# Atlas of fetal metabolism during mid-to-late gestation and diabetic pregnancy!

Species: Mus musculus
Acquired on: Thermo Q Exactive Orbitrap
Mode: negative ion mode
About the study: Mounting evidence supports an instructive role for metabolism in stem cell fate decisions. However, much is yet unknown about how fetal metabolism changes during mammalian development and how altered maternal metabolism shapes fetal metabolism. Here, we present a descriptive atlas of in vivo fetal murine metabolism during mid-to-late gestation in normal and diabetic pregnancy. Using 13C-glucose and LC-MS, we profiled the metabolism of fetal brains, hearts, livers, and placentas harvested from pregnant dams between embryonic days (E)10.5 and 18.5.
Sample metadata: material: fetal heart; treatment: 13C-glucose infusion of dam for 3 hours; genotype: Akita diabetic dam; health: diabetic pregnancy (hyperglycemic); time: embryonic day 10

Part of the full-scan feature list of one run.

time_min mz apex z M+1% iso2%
16.29 74.9666 3.1e5 - - -
16.29 404.8258 3.0e5 - - -
16.29 344.8231 2.5e5 - - -
16.29 238.8975 2.5e5 - - -
16.29 426.8078 2.4e5 - - -
16.29 156.9126 2.4e5 - - -
16.29 244.9312 2.4e5 - - -
16.29 278.8518 2.4e5 - - -
16.29 306.8675 2.3e5 - - -
16.29 570.7277 2.1e5 - - -
16.29 398.7917 2.0e5 - - -
16.29 358.7994 2.0e5 - - -
16.29 384.8158 1.8e5 - - -
16.29 172.9252 1.8e5 - - -
16.29 298.8616 1.7e5 - - -
16.29 440.8024 1.4e5 1 42 -
16.29 548.7456 1.3e5 - - -
16.29 322.8412 1.3e5 - - -
16.29 379.8336 1.2e5 - - -
16.29 782.6568 1.2e5 - - -
16.29 504.7561 1.1e5 - - -
16.29 442.7819 1.0e5 - - -
16.29 466.7615 1.0e5 - - -
16.29 488.8083 1.0e5 - - -
16.29 336.8174 1.0e5 - - -
16.29 420.7996 9.7e4 - - -
16.29 115.9744 9.5e4 - - -
16.29 203.9077 9.4e4 - - -
16.29 97.9826 9.0e4 - - -
16.29 360.8361 8.5e4 - - -
16.29 254.8716 8.3e4 - - -
16.29 182.9037 8.3e4 - - -
16.29 480.7372 7.7e4 - - -
16.29 490.7806 7.0e4 - - -
16.29 262.9037 6.7e4 - - -
16.29 428.8053 6.7e4 - - -
16.29 400.7900 5.8e4 - - -
16.29 204.8995 5.5e4 - - -
16.29 138.9513 5.3e4 - - -
16.29 292.8276 5.0e4 - - -
16.29 406.8237 4.9e4 - - -
16.29 501.7720 4.3e4 - - -
16.29 713.6998 4.2e4 - - -
16.29 619.7443 4.0e4 - - -
16.29 596.7446 3.1e4 - - -
16.34 238.8590 2.3e5 - - -
16.34 138.9225 1.7e5 - - -
16.34 116.9441 1.7e5 - - -
16.34 116.9247 1.5e5 - - -
16.34 138.9575 1.4e5 - - -
16.34 204.8789 1.2e5 - - -
16.34 116.9636 1.1e5 - - -
16.34 284.8857 7.9e4 - - -
16.34 72.9616 6.8e4 - - -
16.34 216.9308 6.5e4 - - -
16.34 166.9356 6.5e4 - - -
16.34 116.9757 6.4e4 - - -
16.34 692.6659 6.4e4 - - -
16.34 654.7102 6.3e4 - - -
16.34 218.9136 6.1e4 - - -
16.34 159.0055 6.1e4 - - -
16.34 798.6302 6.0e4 - - -
16.34 160.9259 5.4e4 - - -
16.34 72.9751 5.0e4 - - -
16.34 138.9619 4.7e4 - - -
16.34 160.8940 4.4e4 - - -
16.34 668.7053 4.3e4 - - -
16.34 244.9460 4.3e4 - - -
16.34 391.8185 3.6e4 - - -
16.34 694.7237 2.9e4 - - -
16.40 146.9853 3.3e5 - - -
16.40 100.9949 2.0e5 - - -
16.40 106.9927 1.8e5 - - -
16.40 116.9719 1.7e5 - - -
16.40 182.9567 1.2e5 - - -
16.40 182.9955 6.8e4 - - -
16.45 212.9575 2.0e5 - - -
16.45 125.0032 1.5e5 - - -
16.45 493.7850 5.3e4 - - -
16.45 607.7354 5.2e4 - - -
16.45 627.7318 3.5e4 - - -
16.45 615.7222 3.0e4 - - -
16.45 672.7284 3.0e4 - - -
16.51 182.9907 1.1e5 - - -
16.51 182.9388 7.9e4 - - -
16.51 649.7273 3.2e4 - - -
16.51 636.7575 2.8e4 - - -
16.51 738.6922 2.4e4 - - -
16.57 116.9551 5.4e4 - - -
16.57 633.7526 2.4e4 - - -
16.57 906.5932 1.7e4 - - -
16.68 509.7582 2.7e4 - - -
16.74 814.6050 4.5e4 - - -
16.74 670.6839 3.6e4 - - -
16.74 184.9516 3.2e4 - - -
16.74 776.6466 2.7e4 - - -
16.74 623.7098 2.5e4 - - -
16.80 182.9550 1.3e5 - - -
16.80 830.5779 3.6e4 - - -
16.80 520.7293 3.3e4 - - -
